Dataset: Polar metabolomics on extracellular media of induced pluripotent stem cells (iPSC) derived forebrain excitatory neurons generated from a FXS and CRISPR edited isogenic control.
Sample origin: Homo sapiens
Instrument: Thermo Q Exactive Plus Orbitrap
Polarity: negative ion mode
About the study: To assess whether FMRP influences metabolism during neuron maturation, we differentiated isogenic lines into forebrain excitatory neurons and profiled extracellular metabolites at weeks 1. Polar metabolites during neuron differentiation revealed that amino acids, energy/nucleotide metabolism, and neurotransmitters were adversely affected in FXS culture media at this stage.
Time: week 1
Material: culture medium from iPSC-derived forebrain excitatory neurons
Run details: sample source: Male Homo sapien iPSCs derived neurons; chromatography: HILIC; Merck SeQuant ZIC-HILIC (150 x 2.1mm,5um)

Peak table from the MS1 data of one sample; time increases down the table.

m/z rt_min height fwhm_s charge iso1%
154.025 0.47 3.9e4 6 - -
151.014 0.47 3.7e4 13 - -
179.093 0.47 3.7e4 10 - -
153.041 0.47 3.3e4 10 - -
292.192 0.47 2.9e4 4 - -
115.039 0.50 6.6e4 118 - -
173.065 0.50 4.3e4 12 - -
174.049 0.50 4.0e4 12 - -
206.163 0.50 3.1e4 12 - -
130.929 0.52 5.1e4 71 - -
190.081 0.52 5.1e4 25 - -
127.014 0.52 4.7e4 13 - -
208.062 0.52 4.4e4 16 - -
185.154 0.52 4.3e4 9 - -
82.048 0.52 4.1e4 6 - -
128.071 0.55 4.8e4 9 - -
137.939 0.55 4.7e4 22 - -
229.109 0.55 2.9e4 4 - -
192.088 0.57 4.4e4 12 - -
107.039 0.59 4.9e4 7 - -
103.029 0.59 4.8e4 7 - -
145.015 0.59 4.2e4 6 - -
132.029 0.59 3.5e4 10 - -
234.063 0.59 2.9e4 4 - -
131.060 0.62 5.5e4 15 - -
135.044 0.62 4.9e4 12 - -
92.974 0.62 3.9e4 6 - -
205.109 0.62 3.2e4 9 - -
143.070 0.64 3.3e4 17 - -
151.039 0.67 4.7e4 31 - -
106.036 0.69 1.1e5 22 - -
186.041 0.72 7.3e4 66 - -
109.051 0.72 6.0e4 26 - -
141.020 0.72 5.8e4 7 - -
145.059 0.72 5.8e4 13 - -
99.055 0.72 5.7e4 32 - -
123.038 0.72 5.6e4 26 - -
194.056 0.72 5.6e4 63 - -
93.027 0.72 5.5e4 60 - -
72.008 0.72 5.3e4 17 - -
